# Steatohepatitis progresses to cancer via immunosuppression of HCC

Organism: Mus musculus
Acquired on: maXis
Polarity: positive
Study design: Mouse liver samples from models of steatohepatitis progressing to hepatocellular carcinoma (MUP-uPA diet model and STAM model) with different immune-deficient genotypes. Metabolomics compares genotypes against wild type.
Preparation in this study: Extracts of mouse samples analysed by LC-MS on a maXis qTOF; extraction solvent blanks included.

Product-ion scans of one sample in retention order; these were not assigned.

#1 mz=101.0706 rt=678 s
90.000(80)
101.071(1000)

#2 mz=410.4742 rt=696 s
95.985(41)
107.087(32)
109.104(131)
123.112(34)
201.172(31)
230.092(37)
275.041(40)
282.127(29)
293.198(32)
315.214(29)
339.221(36)
341.174(29)
367.806(27)
371.845(32)
379.178(24)
388.224(24)
391.276(31)
391.359(37)
395.369(29)
408.352(47)
408.443(30)
410.472(1000)

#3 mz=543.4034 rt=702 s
96.093(63)
159.079(61)
165.087(58)
173.157(67)
176.076(65)
189.053(72)
199.141(58)
216.194(61)
282.276(143)
284.311(69)
337.154(63)
377.377(58)
403.336(61)
524.479(58)
526.396(63)
540.379(97)
540.544(139)
541.290(79)
541.387(413)
541.439(161)
541.531(137)
543.404(1000)

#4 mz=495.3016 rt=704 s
81.069(62)
85.065(30)
101.067(29)
111.115(25)
120.082(31)
123.121(34)
139.118(33)
161.062(30)
168.153(22)
178.933(27)
183.043(26)
199.137(29)
212.071(27)
226.938(27)
303.677(24)
311.262(24)
365.343(38)
390.093(43)
455.354(24)
480.339(27)
493.371(24)
495.301(1000)

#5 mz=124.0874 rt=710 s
103.010(15)
124.087(1000)

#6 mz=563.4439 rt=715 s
95.086(50)
101.070(826)
102.071(90)
102.130(60)
165.164(62)
279.231(61)
292.244(46)
300.292(79)
330.260(44)
333.278(47)
405.365(56)
519.379(47)
525.474(68)
526.475(45)
527.487(73)
543.475(177)
544.465(62)
547.447(46)
560.403(60)
560.482(131)
561.400(174)
561.486(1000)

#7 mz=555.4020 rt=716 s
111.118(106)
131.084(93)
145.100(81)
147.117(66)
217.084(77)
222.054(59)
225.124(75)
231.170(66)
252.272(61)
261.184(70)
275.162(521)
276.167(134)
300.296(113)
303.233(72)
305.269(68)
359.233(63)
441.362(59)
485.353(136)
519.502(93)
552.440(68)
553.383(186)
555.402(1000)

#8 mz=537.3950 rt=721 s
173.093(210)
174.090(13)
191.104(28)
193.124(16)
201.095(12)
243.138(21)
257.150(11)
258.162(254)
259.169(35)
260.164(16)
263.061(12)
282.285(15)
302.222(60)
307.272(12)
385.356(11)
445.377(17)
449.502(12)
517.415(15)
528.142(13)
535.371(18)
535.473(19)
537.393(1000)

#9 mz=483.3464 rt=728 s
86.098(13)
124.112(13)
191.073(22)
217.049(41)
235.059(43)
275.978(15)
291.095(18)
307.226(19)
335.161(13)
349.148(14)
437.346(50)
438.338(16)
439.350(13)
446.176(12)
465.346(36)
467.409(14)
468.318(98)
480.557(84)
480.997(13)
481.348(19)
481.535(61)
483.345(1000)

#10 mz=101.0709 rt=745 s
98.010(43)
101.071(1000)

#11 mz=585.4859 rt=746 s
85.101(44)
149.147(59)
161.134(55)
162.135(48)
201.055(42)
235.134(120)
243.184(50)
263.201(58)
275.244(58)
277.148(42)
287.233(62)
333.277(54)
391.358(55)
475.415(64)
523.456(48)
528.189(48)
567.463(62)
570.503(47)
582.410(44)
582.462(145)
583.469(1000)
585.481(561)

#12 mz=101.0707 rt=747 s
83.048(48)
101.070(1000)

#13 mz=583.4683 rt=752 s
99.082(27)
117.071(21)
125.135(26)
143.089(20)
145.099(22)
159.121(26)
164.921(31)
187.151(33)
206.166(20)
234.134(20)
235.134(32)
252.227(22)
483.372(38)
538.579(20)
539.470(22)
541.472(20)
563.508(41)
564.505(24)
569.500(24)
580.412(39)
581.428(184)
583.469(1000)

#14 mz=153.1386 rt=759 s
95.051(68)
153.140(1000)

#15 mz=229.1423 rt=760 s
116.070(112)
130.083(112)
149.080(51)
163.000(107)
167.066(117)
170.045(117)
189.117(65)
189.983(103)
190.090(89)
207.000(135)
229.142(1000)

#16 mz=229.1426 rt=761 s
132.104(116)
142.978(67)
149.074(60)
190.105(56)
200.065(112)
229.142(1000)

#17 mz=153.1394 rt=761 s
131.152(90)
153.138(1000)

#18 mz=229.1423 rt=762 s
119.977(97)
163.960(94)
187.976(45)
188.103(108)
190.102(52)
200.975(49)
213.111(59)
229.140(1000)

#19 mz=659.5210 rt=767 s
101.069(85)
214.161(45)
447.382(69)
519.408(67)
656.477(79)
657.363(61)
657.509(1000)
659.522(670)

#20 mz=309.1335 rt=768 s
81.070(188)
109.040(92)
137.098(76)
138.062(124)
167.042(84)
169.157(84)
181.156(96)
227.101(88)
263.158(96)
270.281(64)
307.158(60)
307.205(144)
307.271(52)
309.134(1000)

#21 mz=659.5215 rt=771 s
101.067(58)
118.084(63)
173.153(61)
185.011(69)
185.134(74)
233.176(46)
243.029(42)
243.210(42)
245.805(43)
255.079(42)
287.101(44)
382.271(53)
429.280(46)
488.423(55)
560.440(56)
567.467(53)
619.414(47)
643.542(43)
656.492(107)
656.528(155)
657.509(1000)
659.518(951)

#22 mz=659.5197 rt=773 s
101.069(90)
115.034(36)
160.119(41)
165.095(41)
174.993(40)
187.001(39)
243.180(36)
337.295(38)
420.397(39)
447.377(36)
472.298(43)
519.390(44)
559.428(41)
560.493(45)
617.400(47)
618.409(69)
655.608(42)
656.519(55)
656.552(57)
656.768(42)
657.504(733)
659.521(1000)

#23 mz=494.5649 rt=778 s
187.036(177)
188.041(32)
223.202(32)
225.058(27)
225.101(32)
242.285(29)
270.273(29)
338.727(29)
386.062(33)
387.348(46)
403.359(81)
405.383(38)
423.304(28)
426.794(29)
453.340(162)
454.318(27)
455.343(33)
472.791(55)
475.446(47)
489.797(42)
492.430(37)
494.564(1000)

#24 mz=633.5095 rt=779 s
133.102(45)
135.123(44)
137.131(49)
183.073(32)
205.151(38)
235.131(73)
267.135(45)
280.239(44)
323.255(38)
355.095(33)
421.372(42)
493.387(43)
527.488(172)
537.454(32)
545.490(54)
599.494(37)
613.511(83)
619.541(34)
630.443(90)
630.518(398)
631.530(215)
633.508(1000)

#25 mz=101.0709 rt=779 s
100.076(381)
100.508(64)
101.024(62)
101.071(1000)

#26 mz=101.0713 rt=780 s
98.007(91)
101.071(1000)

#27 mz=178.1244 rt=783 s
125.082(96)
137.923(86)
163.045(80)
163.063(56)
178.127(1000)

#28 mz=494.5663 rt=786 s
95.039(21)
126.019(20)
169.165(22)
174.066(22)
183.036(19)
191.115(29)
195.000(16)
210.079(25)
247.815(16)
248.080(26)
271.328(16)
379.799(16)
405.367(16)
406.374(19)
453.337(58)
468.560(16)
478.150(16)
488.260(21)
490.153(18)
492.359(18)
492.515(18)
494.566(1000)

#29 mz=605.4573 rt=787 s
81.072(83)
123.116(119)
143.086(81)
198.194(78)
236.952(93)
245.232(106)
261.187(87)
267.134(157)
279.232(95)
324.203(195)
325.205(96)
388.799(87)
539.450(79)
559.479(89)
569.482(87)
571.525(78)
587.509(130)
589.521(412)
602.493(250)
603.414(338)
603.501(367)
605.452(1000)

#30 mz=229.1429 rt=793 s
119.974(69)
130.066(69)
150.066(123)
184.136(87)
184.881(72)
204.993(76)
206.942(65)
211.123(87)
215.084(112)
227.170(69)
229.143(1000)

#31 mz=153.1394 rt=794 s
137.072(56)
153.139(1000)

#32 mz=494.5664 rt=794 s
97.101(20)
199.154(13)
203.016(18)
242.256(24)
242.290(16)
254.289(14)
264.277(12)
267.133(26)
270.288(11)
270.324(10)
327.719(14)
352.030(15)
371.095(8)
405.374(20)
437.344(15)
466.408(15)
481.382(24)
485.833(14)
489.809(14)
492.431(13)
494.566(1000)

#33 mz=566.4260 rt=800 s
95.086(50)
121.098(79)
123.117(50)
135.117(105)
173.093(333)
191.104(133)
201.092(85)
247.240(85)
257.153(69)
258.159(474)
259.164(102)
265.254(370)
266.260(80)
283.269(121)
330.255(515)
331.257(154)
387.355(48)
405.370(247)
406.379(122)
530.507(55)
545.508(51)
566.426(1000)

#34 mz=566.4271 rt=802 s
85.099(100)
173.094(328)
191.103(116)
247.247(116)
258.159(853)
259.163(149)
265.260(258)
266.260(105)
281.298(103)
282.286(135)
283.262(240)
300.288(181)
310.313(255)
327.336(100)
330.255(834)
331.259(175)
405.374(124)
406.372(94)
527.485(107)
545.489(79)
563.440(120)
566.427(1000)

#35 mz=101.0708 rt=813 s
89.503(60)
101.070(1000)

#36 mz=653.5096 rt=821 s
99.043(70)
171.081(54)
189.120(79)
193.112(58)
193.168(72)
234.162(62)
247.170(70)
301.175(56)
307.267(62)
342.219(56)
344.233(85)
452.504(56)
525.463(62)
565.461(93)
582.759(87)
590.456(101)
607.482(64)
620.609(75)
648.456(83)
650.486(91)
651.488(265)
653.509(1000)

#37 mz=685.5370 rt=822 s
101.070(41)
149.132(66)
178.124(33)
216.105(27)
263.164(55)
281.102(30)
445.362(49)
446.280(29)
515.910(36)
534.411(36)
559.479(29)
568.496(32)
585.440(40)
625.506(42)
640.491(34)
664.628(50)
666.632(38)
682.561(55)
682.617(79)
683.523(436)
683.637(33)
685.539(1000)

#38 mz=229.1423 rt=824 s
107.060(72)
162.105(101)
163.968(164)
184.891(48)
186.945(37)
186.982(42)
211.091(69)
211.122(50)
229.143(1000)

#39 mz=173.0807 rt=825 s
131.078(86)
157.078(109)
169.952(47)
173.082(1000)

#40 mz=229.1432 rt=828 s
125.073(64)
142.990(102)
145.953(158)
148.093(128)
186.982(113)
202.904(102)
211.126(45)
229.142(1000)

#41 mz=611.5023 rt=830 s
181.155(25)
186.127(33)
263.166(50)
302.224(24)
310.307(33)
330.258(91)
331.254(57)
335.305(25)
354.301(26)
363.247(24)
388.205(26)
511.402(28)
527.483(24)
531.446(32)
549.470(25)
567.498(40)
575.542(25)
608.419(107)
608.455(78)
609.487(461)
609.626(24)
611.498(1000)

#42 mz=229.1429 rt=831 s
163.004(55)
163.968(43)
181.972(33)
182.975(62)
208.999(55)
211.147(43)
212.136(45)
222.972(31)
229.143(1000)

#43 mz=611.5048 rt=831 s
119.083(25)
218.156(27)
247.242(26)
249.219(21)
255.186(32)
263.170(26)
281.058(26)
284.297(28)
330.254(73)
331.252(46)
356.218(24)
360.306(32)
378.724(21)
471.378(49)
471.425(35)
503.487(26)
511.414(72)
524.568(21)
608.423(53)
608.477(38)
609.486(480)
611.501(1000)

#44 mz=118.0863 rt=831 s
101.058(88)
118.089(1000)

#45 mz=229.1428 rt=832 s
130.099(62)
148.093(62)
150.079(59)
211.137(101)
229.142(1000)

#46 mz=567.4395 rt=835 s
173.098(196)
237.234(54)
247.169(54)
253.273(52)
258.159(75)
264.270(266)
265.247(70)
280.271(69)
282.285(373)
299.306(96)
300.291(147)
301.290(52)
312.327(62)
326.278(83)
332.264(60)
341.257(52)
425.308(87)
546.525(219)
547.531(139)
565.436(196)
565.572(131)
567.445(1000)

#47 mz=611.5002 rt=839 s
109.099(63)
165.168(36)
223.132(190)
245.234(35)
297.146(59)
309.276(55)
310.328(36)
330.252(53)
361.302(56)
370.240(91)
429.782(35)
460.344(35)
499.403(39)
554.461(38)
565.574(42)
596.494(53)
608.151(46)
608.399(59)
608.450(41)
609.346(64)
609.484(582)
611.503(1000)

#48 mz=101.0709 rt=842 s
100.076(290)
100.626(57)
101.071(1000)

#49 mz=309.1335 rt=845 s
80.944(79)
91.054(83)
103.047(92)
144.004(88)
158.964(67)
184.978(83)
245.165(83)
265.912(121)
307.145(50)
307.224(117)
309.132(1000)

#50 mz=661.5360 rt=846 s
95.090(54)
106.066(45)
219.073(56)
221.227(37)
223.128(58)
245.061(49)
245.235(47)
263.163(76)
294.158(39)
307.206(48)
320.285(47)
521.400(44)
525.459(65)
543.521(41)
553.512(39)
590.456(144)
654.068(45)
657.516(66)
658.495(121)
658.555(231)
659.524(612)
661.539(1000)

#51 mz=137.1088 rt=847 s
124.070(91)
137.109(1000)

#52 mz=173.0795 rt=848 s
128.112(112)
133.931(84)
146.073(98)
173.079(1000)

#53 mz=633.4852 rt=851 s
116.071(34)
123.117(23)
132.014(25)
207.219(24)
209.028(25)
215.104(30)
329.261(25)
350.912(23)
408.173(23)
409.296(50)
482.534(23)
564.439(24)
565.465(51)
566.449(24)
613.027(28)
613.510(30)
615.532(24)
630.113(25)
630.517(43)
631.466(425)
631.536(163)
633.484(1000)

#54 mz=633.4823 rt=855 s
110.104(20)
174.066(20)
226.966(20)
227.106(23)
267.134(20)
321.156(29)
321.241(20)
324.200(25)
325.231(32)
327.232(21)
337.327(21)
362.929(25)
459.666(27)
547.509(33)
565.458(66)
592.480(25)
630.527(37)
631.112(24)
631.397(22)
631.458(268)
631.532(247)
633.484(1000)

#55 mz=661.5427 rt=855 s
101.072(115)
125.136(40)
135.119(52)
187.149(40)
225.259(55)
279.212(42)
281.131(53)
325.203(62)
383.264(42)
451.163(49)
454.964(46)
461.403(43)
519.409(56)
587.392(52)
590.461(96)
591.475(67)
592.469(80)
658.496(126)
658.550(252)
659.384(53)
659.521(326)
661.542(1000)

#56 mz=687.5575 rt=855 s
101.072(36)
165.116(26)
175.164(25)
187.849(34)
485.400(39)
487.415(25)
546.422(24)
594.605(31)
631.465(24)
632.460(24)
642.189(27)
651.688(26)
653.462(24)
661.995(28)
683.498(27)
683.547(32)
684.470(35)
684.511(71)
684.563(50)
685.446(32)
685.541(426)
687.555(1000)

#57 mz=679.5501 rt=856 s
91.057(42)
132.105(87)
163.010(52)
165.169(57)
339.227(38)
477.653(48)
492.539(40)
525.485(38)
601.507(45)
608.482(88)
613.486(52)
637.455(43)
640.539(40)
668.272(60)
676.452(85)
676.560(38)
677.413(130)
677.474(50)
677.541(40)
677.660(68)
677.821(80)
679.546(1000)

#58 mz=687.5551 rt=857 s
214.116(15)
218.163(17)
223.137(41)
254.984(16)
262.981(15)
265.161(14)
311.168(19)
349.268(15)
397.269(20)
487.401(15)
488.416(28)
545.419(55)
587.447(15)
611.499(16)
633.489(39)
647.427(26)
683.965(21)
684.431(22)
684.501(43)
684.562(30)
685.543(202)
687.553(1000)

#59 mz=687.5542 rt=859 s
101.073(33)
118.086(18)
128.919(21)
179.122(21)
223.124(21)
263.163(41)
279.234(26)
358.298(23)
379.235(24)
411.392(20)
448.380(19)
487.405(33)
545.452(27)
546.426(20)
547.406(21)
551.288(17)
643.573(25)
677.160(17)
684.509(27)
684.550(27)
685.537(211)
687.556(1000)

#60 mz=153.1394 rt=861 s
125.092(62)
153.140(1000)

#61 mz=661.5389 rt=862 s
106.071(23)
118.081(26)
223.127(20)
236.236(20)
256.140(27)
263.164(73)
324.205(39)
352.241(33)
405.381(19)
421.362(61)
447.285(27)
456.740(21)
461.397(18)
527.485(29)
591.473(81)
592.483(69)
658.490(61)
658.550(151)
659.453(55)
659.503(131)
659.543(133)
661.539(1000)

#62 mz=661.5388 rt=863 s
223.132(15)
263.166(125)
352.235(18)
381.340(15)
421.375(19)
422.366(22)
543.482(15)
561.469(17)
590.484(16)
591.477(122)
592.476(28)
594.506(18)
619.409(19)
643.563(16)
657.498(17)
657.543(17)
658.468(22)
658.545(127)
659.424(25)
659.510(72)
659.550(91)
661.539(1000)

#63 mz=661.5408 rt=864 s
263.163(87)
264.168(42)
324.201(16)
335.254(14)
352.239(23)
353.249(21)
396.415(23)
421.362(87)
430.038(15)
498.237(14)
509.500(18)
561.440(20)
563.455(17)
591.481(82)
592.485(45)
597.549(26)
616.482(17)
658.487(57)
658.551(164)
659.500(66)
659.557(46)
661.538(1000)
